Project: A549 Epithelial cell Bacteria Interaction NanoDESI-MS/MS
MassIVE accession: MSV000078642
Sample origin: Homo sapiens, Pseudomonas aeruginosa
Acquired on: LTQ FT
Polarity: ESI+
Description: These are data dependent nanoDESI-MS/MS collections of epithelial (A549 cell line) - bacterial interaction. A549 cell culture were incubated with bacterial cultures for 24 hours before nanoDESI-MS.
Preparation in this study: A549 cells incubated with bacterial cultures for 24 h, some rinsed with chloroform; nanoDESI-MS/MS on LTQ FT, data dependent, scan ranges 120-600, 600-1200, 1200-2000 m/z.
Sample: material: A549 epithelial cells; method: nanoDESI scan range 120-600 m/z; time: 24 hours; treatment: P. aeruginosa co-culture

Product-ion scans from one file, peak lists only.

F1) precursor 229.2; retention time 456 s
mz 175.0 intens 0.31
mz 176.1 intens 0.06
mz 193.0 intens 0.68
mz 194.0 intens 0.16
mz 201.0 intens 0.04
mz 210.0 intens 0.58
mz 211.0 intens 1.00
mz 212.0 intens 0.24

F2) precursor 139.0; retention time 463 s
mz 73.8 intens 1.00
mz 80.7 intens 0.16
mz 95.8 intens 0.71
mz 97.7 intens 0.08
mz 113.9 intens 0.04
mz 121.0 intens 0.06

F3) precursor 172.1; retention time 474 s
mz 94.9 intens 0.07
mz 99.9 intens 0.30
mz 129.0 intens 0.08
mz 130.8 intens 0.50
mz 143.0 intens 0.16
mz 143.9 intens 0.54
mz 145.0 intens 0.26
mz 153.0 intens 0.13
mz 153.9 intens 0.83
mz 155.0 intens 1.00

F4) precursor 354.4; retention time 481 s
mz 159.0 intens 0.14
mz 172.0 intens 0.46
mz 270.2 intens 0.14
mz 284.2 intens 0.23
mz 285.0 intens 0.24
mz 298.2 intens 0.18
mz 312.2 intens 0.16
mz 335.2 intens 0.13
mz 336.2 intens 1.00
mz 337.2 intens 0.23

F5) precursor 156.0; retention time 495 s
mz 96.9 intens 0.05
mz 109.8 intens 0.31
mz 110.9 intens 0.06
mz 113.7 intens 0.14
mz 114.9 intens 0.08
mz 128.9 intens 0.11
mz 132.8 intens 0.05
mz 137.0 intens 0.06
mz 137.8 intens 0.12
mz 138.9 intens 1.00

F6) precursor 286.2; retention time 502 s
mz 146.0 intens 0.21
mz 159.0 intens 0.36
mz 160.0 intens 0.22
mz 172.0 intens 0.32
mz 174.0 intens 0.32
mz 188.0 intens 0.42
mz 226.9 intens 0.68
mz 267.0 intens 0.20
mz 268.0 intens 1.00
mz 269.1 intens 0.24

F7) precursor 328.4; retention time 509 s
mz 159.0 intens 0.47
mz 160.0 intens 0.06
mz 172.0 intens 0.37
mz 172.9 intens 0.13
mz 186.0 intens 0.04
mz 233.0 intens 0.03
mz 309.2 intens 0.04
mz 310.2 intens 1.00
mz 311.1 intens 0.10

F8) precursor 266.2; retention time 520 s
mz 220.1 intens 0.27
mz 238.0 intens 0.26
mz 238.9 intens 0.11
mz 246.1 intens 0.12
mz 247.1 intens 0.91
mz 248.1 intens 1.00
mz 249.0 intens 0.46
mz 250.0 intens 0.14
mz 250.9 intens 0.27
mz 262.0 intens 0.14

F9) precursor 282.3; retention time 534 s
mz 134.0 intens 0.12
mz 197.0 intens 0.04
mz 211.1 intens 0.10
mz 212.1 intens 0.04
mz 247.0 intens 0.48
mz 254.0 intens 0.04
mz 264.0 intens 0.35
mz 265.0 intens 1.00
mz 266.0 intens 0.26
mz 267.0 intens 0.14

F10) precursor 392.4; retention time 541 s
mz 236.1 intens 0.21
mz 250.1 intens 0.29
mz 262.1 intens 0.09
mz 264.1 intens 0.11
mz 294.3 intens 0.23
mz 332.0 intens 0.11
mz 334.0 intens 0.20
mz 373.2 intens 0.28
mz 374.1 intens 1.00
mz 375.1 intens 0.11

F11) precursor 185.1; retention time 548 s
mz 59.9 intens 0.12
mz 85.8 intens 1.00
mz 86.8 intens 0.08
mz 124.8 intens 0.19
mz 143.9 intens 0.03
mz 149.0 intens 0.06
mz 157.0 intens 0.04
mz 166.9 intens 0.26
mz 167.9 intens 0.11

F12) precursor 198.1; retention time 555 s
mz 80.8 intens 0.07
mz 82.8 intens 0.04
mz 128.0 intens 0.05
mz 156.9 intens 0.06
mz 163.0 intens 0.39
mz 169.0 intens 0.10
mz 170.0 intens 0.05
mz 180.0 intens 0.12
mz 181.0 intens 1.00
mz 182.1 intens 0.07

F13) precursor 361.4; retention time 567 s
mz 245.0 intens 0.32
mz 263.1 intens 0.38
mz 302.8 intens 0.25
mz 342.2 intens 0.66
mz 343.1 intens 1.00
mz 344.2 intens 0.99
mz 351.3 intens 0.20
mz 354.4 intens 0.26
mz 355.3 intens 0.29
mz 356.3 intens 0.83

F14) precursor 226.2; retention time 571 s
mz 129.0 intens 0.10
mz 158.8 intens 0.74
mz 161.9 intens 0.16
mz 168.9 intens 0.07
mz 191.1 intens 0.09
mz 197.0 intens 0.19
mz 206.9 intens 0.21
mz 208.0 intens 0.30
mz 208.9 intens 1.00
mz 210.1 intens 0.12

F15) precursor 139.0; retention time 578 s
mz 73.8 intens 1.00
mz 80.7 intens 0.78
mz 95.8 intens 0.81
mz 96.9 intens 0.24
mz 97.8 intens 0.54
mz 98.8 intens 0.06
mz 109.9 intens 0.06
mz 110.9 intens 0.13
mz 114.9 intens 0.06
mz 120.9 intens 0.33

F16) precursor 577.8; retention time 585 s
mz 237.1 intens 0.14
mz 239.1 intens 0.26
mz 247.2 intens 0.11
mz 265.2 intens 1.00
mz 266.2 intens 0.24
mz 321.2 intens 0.35
mz 503.5 intens 0.13
mz 540.9 intens 0.15
mz 559.2 intens 0.42
mz 560.3 intens 0.70

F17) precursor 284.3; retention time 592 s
mz 87.9 intens 0.30
mz 101.9 intens 0.37
mz 116.0 intens 0.22
mz 134.9 intens 0.13
mz 172.0 intens 0.19
mz 248.2 intens 0.44
mz 256.1 intens 0.20
mz 265.1 intens 0.46
mz 266.1 intens 1.00
mz 267.0 intens 0.32

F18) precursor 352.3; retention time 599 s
mz 282.1 intens 0.07
mz 293.9 intens 0.17
mz 306.2 intens 0.08
mz 307.2 intens 0.07
mz 323.2 intens 0.09
mz 324.1 intens 0.15
mz 333.2 intens 0.51
mz 334.1 intens 0.86
mz 335.2 intens 1.00
mz 336.3 intens 0.19
